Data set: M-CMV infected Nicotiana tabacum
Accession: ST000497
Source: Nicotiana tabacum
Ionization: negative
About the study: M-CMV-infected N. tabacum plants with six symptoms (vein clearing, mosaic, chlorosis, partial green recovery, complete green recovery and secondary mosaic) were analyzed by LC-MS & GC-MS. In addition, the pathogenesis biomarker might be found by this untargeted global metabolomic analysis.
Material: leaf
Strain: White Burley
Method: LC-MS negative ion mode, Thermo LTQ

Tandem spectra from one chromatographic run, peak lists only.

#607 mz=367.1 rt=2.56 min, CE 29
strong (>30%): 191.0
medium (5-30%): 192.0 193.0
weak (<5%): 172.8

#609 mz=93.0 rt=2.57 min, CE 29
strong (>30%): 92.8
weak (<5%): 62.0 72.0 72.9 90.1

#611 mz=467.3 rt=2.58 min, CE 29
strong (>30%): 240.9 409.2
medium (5-30%): 410.2
weak (<5%): 241.9 257.0

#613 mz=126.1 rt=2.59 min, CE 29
strong (>30%): 125.9
medium (5-30%): 124.9

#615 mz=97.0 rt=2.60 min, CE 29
strong (>30%): 96.7
weak (<5%): 52.8

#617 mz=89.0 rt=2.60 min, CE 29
strong (>30%): 88.8
weak (<5%): 70.9

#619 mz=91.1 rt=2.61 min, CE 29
strong (>30%): 90.9
weak (<5%): 59.9

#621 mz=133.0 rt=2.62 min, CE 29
strong (>30%): 132.9
medium (5-30%): 114.8

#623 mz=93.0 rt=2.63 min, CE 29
strong (>30%): 92.8
weak (<5%): 60.9 62.0 72.9 73.9

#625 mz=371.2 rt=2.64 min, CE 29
strong (>30%): 249.0
medium (5-30%): 249.9
weak (<5%): 120.8 231.0 353.2

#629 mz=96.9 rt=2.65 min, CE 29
strong (>30%): 96.6
weak (<5%): 52.8

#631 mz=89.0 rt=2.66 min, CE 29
strong (>30%): 88.8
weak (<5%): 58.9 70.9

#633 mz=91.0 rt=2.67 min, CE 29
strong (>30%): 90.8
medium (5-30%): 90.1

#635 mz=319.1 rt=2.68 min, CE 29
strong (>30%): 138.0 181.9 183.9
medium (5-30%): 182.9 257.1 275.0 300.9
weak (<5%): 123.0 247.2

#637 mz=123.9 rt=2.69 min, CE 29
strong (>30%): 61.7 79.9 123.8
medium (5-30%): 79.2 104.8
weak (<5%): 91.8

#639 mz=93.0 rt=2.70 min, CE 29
strong (>30%): 92.7
weak (<5%): 62.0 72.9 73.9

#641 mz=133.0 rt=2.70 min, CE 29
strong (>30%): 133.0
medium (5-30%): 114.8

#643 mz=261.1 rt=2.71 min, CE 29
strong (>30%): 125.0 187.1
medium (5-30%): 168.9
weak (<5%): 188.2

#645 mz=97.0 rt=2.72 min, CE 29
strong (>30%): 96.7
weak (<5%): 52.8

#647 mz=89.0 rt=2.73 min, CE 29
strong (>30%): 88.7

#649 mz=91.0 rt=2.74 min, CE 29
strong (>30%): 90.6
weak (<5%): 58.9

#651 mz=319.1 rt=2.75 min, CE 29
strong (>30%): 138.0 182.0 184.0
medium (5-30%): 183.3 257.2 275.0 301.1
weak (<5%): 122.9 247.1

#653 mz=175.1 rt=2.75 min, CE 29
strong (>30%): 74.7 175.0
medium (5-30%): 72.7 129.0
weak (<5%): 56.7 75.8 131.0

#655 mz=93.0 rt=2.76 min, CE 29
strong (>30%): 92.8
weak (<5%): 72.9

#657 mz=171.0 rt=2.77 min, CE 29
strong (>30%): 171.0
medium (5-30%): 127.0 153.1 154.0
weak (<5%): 124.9 125.9 142.9 152.0

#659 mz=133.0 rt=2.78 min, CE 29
strong (>30%): 132.8
medium (5-30%): 114.7
weak (<5%): 88.9 100.9

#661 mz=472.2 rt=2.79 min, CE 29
strong (>30%): 454.2
medium (5-30%): 326.1
weak (<5%): 228.1 455.3

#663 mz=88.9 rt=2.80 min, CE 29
strong (>30%): 88.7
medium (5-30%): 87.8

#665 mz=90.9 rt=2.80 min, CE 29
strong (>30%): 90.9
medium (5-30%): 90.1

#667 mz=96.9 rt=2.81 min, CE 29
strong (>30%): 96.7
weak (<5%): 52.7
